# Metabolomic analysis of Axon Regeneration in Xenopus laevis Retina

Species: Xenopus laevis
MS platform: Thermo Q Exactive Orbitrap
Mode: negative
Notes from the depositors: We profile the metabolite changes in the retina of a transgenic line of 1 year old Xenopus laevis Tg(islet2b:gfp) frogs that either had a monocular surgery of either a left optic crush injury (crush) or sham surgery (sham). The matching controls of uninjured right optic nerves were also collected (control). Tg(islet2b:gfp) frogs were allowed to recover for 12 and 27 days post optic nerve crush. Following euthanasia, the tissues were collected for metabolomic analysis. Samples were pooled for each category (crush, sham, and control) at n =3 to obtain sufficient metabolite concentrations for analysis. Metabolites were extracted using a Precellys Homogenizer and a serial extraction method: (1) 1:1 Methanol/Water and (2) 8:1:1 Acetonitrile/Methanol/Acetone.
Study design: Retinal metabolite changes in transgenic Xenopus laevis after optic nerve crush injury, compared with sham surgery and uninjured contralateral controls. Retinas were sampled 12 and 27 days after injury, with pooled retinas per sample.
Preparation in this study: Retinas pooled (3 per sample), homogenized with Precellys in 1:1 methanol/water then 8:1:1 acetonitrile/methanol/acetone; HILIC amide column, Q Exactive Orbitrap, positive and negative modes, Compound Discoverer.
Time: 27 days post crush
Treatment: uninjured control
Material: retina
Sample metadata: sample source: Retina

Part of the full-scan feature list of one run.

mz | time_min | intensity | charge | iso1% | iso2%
166.8335 | 5.05 | 3.9e4 | - | - | -
287.0847 | 5.05 | 3.8e4 | - | - | -
197.8153 | 5.05 | 3.7e4 | - | - | -
217.8599 | 5.05 | 3.5e4 | - | - | -
94.9894 | 5.05 | 2.6e4 | - | - | -
170.9436 | 5.05 | 2.5e4 | - | - | -
107.9927 | 5.05 | 2.3e4 | - | - | -
197.7330 | 5.05 | 2.2e4 | - | - | -
181.8386 | 5.05 | 2.2e4 | - | - | -
224.0773 | 5.05 | 2.0e4 | - | - | -
195.8011 | 5.05 | 1.9e4 | - | - | -
96.9210 | 5.05 | 1.6e4 | - | - | -
382.1640 | 5.05 | 1.5e4 | - | - | -
257.8266 | 5.05 | 1.5e4 | - | - | -
210.0712 | 5.05 | 1.4e4 | - | - | -
142.9810 | 5.05 | 1.4e4 | - | - | -
256.9945 | 5.05 | 1.3e4 | - | - | -
154.8800 | 5.05 | 1.2e4 | - | - | -
162.9118 | 5.05 | 1.2e4 | - | - | -
178.9767 | 5.05 | 1.1e4 | - | - | -
144.0343 | 5.05 | 8.7e3 | - | - | -
172.8296 | 5.05 | 6.6e3 | - | - | -
99.9247 | 5.09 | 2.5e5 | - | - | -
200.8052 | 5.09 | 2.4e5 | - | - | -
181.8889 | 5.09 | 2.3e5 | - | - | -
132.8994 | 5.09 | 2.1e5 | - | - | -
167.8361 | 5.09 | 1.8e5 | - | - | -
142.9282 | 5.09 | 1.7e5 | - | - | -
117.9277 | 5.09 | 1.6e5 | - | - | -
131.9148 | 5.09 | 1.5e5 | - | - | -
172.8420 | 5.09 | 1.5e5 | - | - | -
169.8330 | 5.09 | 1.4e5 | - | - | -
174.8391 | 5.09 | 1.4e5 | - | - | -
244.0960 | 5.09 | 1.3e5 | - | - | -
91.0257 | 5.09 | 9.6e4 | - | - | -
154.8681 | 5.09 | 8.5e4 | - | - | -
157.8621 | 5.09 | 8.3e4 | - | - | -
213.8797 | 5.09 | 8.0e4 | - | - | -
180.8920 | 5.09 | 7.3e4 | - | - | -
160.9177 | 5.09 | 7.2e4 | - | - | -
164.8387 | 5.09 | 7.1e4 | - | - | -
150.8859 | 5.09 | 6.1e4 | - | - | -
145.9306 | 5.09 | 5.8e4 | - | - | -
190.9210 | 5.09 | 5.8e4 | - | - | -
91.0147 | 5.09 | 5.6e4 | - | - | -
879.1746 | 5.09 | 5.5e4 | - | - | -
114.9330 | 5.09 | 5.2e4 | - | - | -
113.9253 | 5.09 | 5.2e4 | - | - | -
163.8967 | 5.09 | 5.2e4 | - | - | -
152.8858 | 5.09 | 5.1e4 | - | - | -
152.8830 | 5.09 | 4.9e4 | - | - | -
156.8651 | 5.09 | 4.8e4 | - | - | -
100.9324 | 5.09 | 4.4e4 | - | - | -
246.0930 | 5.09 | 4.3e4 | - | - | -
118.9232 | 5.09 | 4.2e4 | - | - | -
118.9259 | 5.09 | 3.9e4 | - | - | -
117.9182 | 5.09 | 3.6e4 | - | - | -
173.9257 | 5.09 | 3.5e4 | - | - | -
151.8734 | 5.09 | 3.3e4 | - | - | -
173.8570 | 5.09 | 3.2e4 | - | - | -
171.8302 | 5.09 | 3.2e4 | - | - | -
133.9227 | 5.09 | 3.2e4 | - | - | -
177.8974 | 5.09 | 3.0e4 | - | - | -
166.8360 | 5.09 | 2.9e4 | - | - | -
221.8424 | 5.09 | 2.8e4 | - | - | -
101.9404 | 5.09 | 2.7e4 | - | - | -
173.8284 | 5.09 | 2.6e4 | - | - | -
860.8926 | 5.09 | 2.6e4 | - | - | -
70.9449 | 5.09 | 2.5e4 | - | - | -
130.9282 | 5.09 | 2.5e4 | - | - | -
167.8340 | 5.09 | 2.3e4 | - | - | -
170.8630 | 5.09 | 2.3e4 | - | - | -
187.9262 | 5.09 | 1.9e4 | - | - | -
165.8938 | 5.09 | 1.9e4 | - | - | -
195.7380 | 5.09 | 1.8e4 | - | - | -
182.8890 | 5.09 | 1.8e4 | - | - | -
195.9055 | 5.09 | 1.4e4 | - | - | -
129.0184 | 5.09 | 1.4e4 | - | - | -
148.8942 | 5.09 | 7.9e3 | - | - | -
150.8887 | 5.12 | 1.6e5 | - | - | -
189.9205 | 5.18 | 1.1e5 | - | - | -
137.0081 | 5.18 | 9.6e4 | - | - | -
142.9280 | 5.19 | 7.0e4 | - | - | -
156.0558 | 5.19 | 2.5e4 | - | - | -
80.9730 | 5.19 | 2.4e4 | - | - | -
132.9226 | 5.26 | 2.3e5 | - | - | -
132.8993 | 5.26 | 1.9e5 | - | - | -
132.8670 | 5.26 | 1.1e5 | - | - | -
173.0845 | 5.26 | 8.4e4 | - | - | -
789.4402 | 5.28 | 1.3e4 | - | - | -
93.0091 | 5.28 | 9.8e3 | - | - | -
70.6229 | 5.28 | 7.0e3 | - | - | -
126.9793 | 5.30 | 9.9e3 | - | - | -
135.0749 | 5.33 | 8.4e4 | - | - | -
145.0497 | 5.33 | 4.8e4 | - | - | -
172.0906 | 5.33 | 3.8e4 | - | - | -
117.9180 | 5.33 | 3.3e4 | - | - | -
193.9262 | 5.33 | 3.1e4 | - | - | -
100.9248 | 5.33 | 2.0e4 | - | - | -
162.8416 | 5.33 | 1.6e4 | - | - | -
